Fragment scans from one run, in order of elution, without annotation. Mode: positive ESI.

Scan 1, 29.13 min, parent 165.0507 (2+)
strong (>30%): 119.019 142.035
medium (5-30%): 69.034 95.085 101.008 109.101 124.024 137.030 160.045
weak (<5%): 119.086 123.080 137.096

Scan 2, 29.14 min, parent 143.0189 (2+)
strong (>30%): 119.019 137.030
medium (5-30%): 101.008 120.019 138.030 161.046
weak (<5%): 102.009

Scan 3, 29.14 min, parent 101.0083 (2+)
strong (>30%): 57.070 119.019
medium (5-30%): 55.055 59.049 59.061 101.008
weak (<5%): 53.003 60.045

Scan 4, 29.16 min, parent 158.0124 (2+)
strong (>30%): 98.975 116.986
medium (5-30%): 116.972 134.996 152.969
weak (<5%): 56.965

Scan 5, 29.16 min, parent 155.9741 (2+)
strong (>30%): 111.984 132.958 150.969
medium (5-30%): 70.958 72.937 88.968 90.948 129.995 155.974 173.985

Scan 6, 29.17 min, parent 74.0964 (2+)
strong (>30%): 74.096
medium (5-30%): 56.050 57.034

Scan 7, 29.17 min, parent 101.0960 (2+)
strong (>30%): 57.070 119.019
medium (5-30%): 55.055 59.049 59.061
weak (<5%): 53.003

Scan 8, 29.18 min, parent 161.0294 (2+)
strong (>30%): 119.019 137.030
medium (5-30%): 101.008 143.035 161.030 179.040
weak (<5%): 87.044

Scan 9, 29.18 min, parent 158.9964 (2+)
strong (>30%): 98.975 116.986 134.996
medium (5-30%): 56.965 72.044 99.979 117.989
weak (<5%): 131.085 153.967

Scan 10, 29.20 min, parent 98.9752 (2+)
strong (>30%): 56.965 98.975 116.986

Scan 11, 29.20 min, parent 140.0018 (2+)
strong (>30%): 98.975 116.986
medium (5-30%): 56.965 134.996

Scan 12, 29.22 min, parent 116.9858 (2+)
strong (>30%): 56.965 98.975 116.986 134.996
weak (<5%): 72.044

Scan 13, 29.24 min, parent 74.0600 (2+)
strong (>30%): 74.060
medium (5-30%): 56.050 57.034

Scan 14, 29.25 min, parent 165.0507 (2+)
strong (>30%): 119.019 142.035
medium (5-30%): 69.034 95.085 101.008 109.101 124.024 137.030 160.046
weak (<5%): 119.086 123.080

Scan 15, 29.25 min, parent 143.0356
strong (>30%): 119.019 137.029
medium (5-30%): 101.008 102.009 120.019 138.030 143.035

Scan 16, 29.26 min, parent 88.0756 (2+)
strong (>30%): 70.065 88.076
weak (<5%): 56.965 60.045 71.049 71.069 72.998 76.515

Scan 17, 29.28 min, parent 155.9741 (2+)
strong (>30%): 111.984 132.958 150.969
medium (5-30%): 70.958 72.937 88.968 90.948 129.995 155.974 173.985

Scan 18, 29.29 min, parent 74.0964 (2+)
strong (>30%): 74.096
medium (5-30%): 56.050 57.034

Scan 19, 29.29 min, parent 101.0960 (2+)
strong (>30%): 57.070 119.019
medium (5-30%): 53.003 55.055 59.049 59.061
weak (<5%): 58.961

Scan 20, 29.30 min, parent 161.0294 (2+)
strong (>30%): 119.019 137.030
medium (5-30%): 101.008 143.035 161.029 179.040
weak (<5%): 87.044

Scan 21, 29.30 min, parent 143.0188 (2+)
strong (>30%): 119.019
medium (5-30%): 101.008 102.009 120.020 137.030 138.030 161.046

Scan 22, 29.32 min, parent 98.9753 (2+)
strong (>30%): 56.965 98.975 116.986

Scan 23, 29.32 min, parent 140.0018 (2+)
strong (>30%): 98.975 116.986
medium (5-30%): 56.965 134.996

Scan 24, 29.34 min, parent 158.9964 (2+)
strong (>30%): 98.975 116.986 134.996
medium (5-30%): 56.965 72.044 99.979 117.989 153.007
weak (<5%): 136.000

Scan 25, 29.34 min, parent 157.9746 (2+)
strong (>30%): 98.975 116.986
medium (5-30%): 116.972 134.996 152.969
weak (<5%): 56.965

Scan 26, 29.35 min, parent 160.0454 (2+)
strong (>30%): 142.035 160.046
medium (5-30%): 101.008 118.035 118.967 119.019 124.024 136.046 137.030 154.965 178.056
weak (<5%): 98.975

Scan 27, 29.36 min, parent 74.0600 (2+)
strong (>30%): 74.060
medium (5-30%): 56.050 57.034
weak (<5%): 59.037

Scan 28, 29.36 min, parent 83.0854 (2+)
strong (>30%): 55.055
medium (5-30%): 56.050 83.086
weak (<5%): 53.039

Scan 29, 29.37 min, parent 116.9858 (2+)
strong (>30%): 56.965 98.975 116.986 134.996

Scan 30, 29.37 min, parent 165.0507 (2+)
strong (>30%): 119.019 142.035
medium (5-30%): 69.034 95.085 101.008 109.101 119.086 123.080 124.024 137.030 160.045
weak (<5%): 57.070 81.070

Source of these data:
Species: Mus musculus
Acquired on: Thermo Exactive Plus Orbitrap
Sample: genotype: wild type; method: HILIC, positive mode; treatment: LPS; time: 9 h; material: bone marrow-derived macrophages; chromatography: HILIC; XBridge BEH Amide (150 x 2.1mm, 2.5um)
Study: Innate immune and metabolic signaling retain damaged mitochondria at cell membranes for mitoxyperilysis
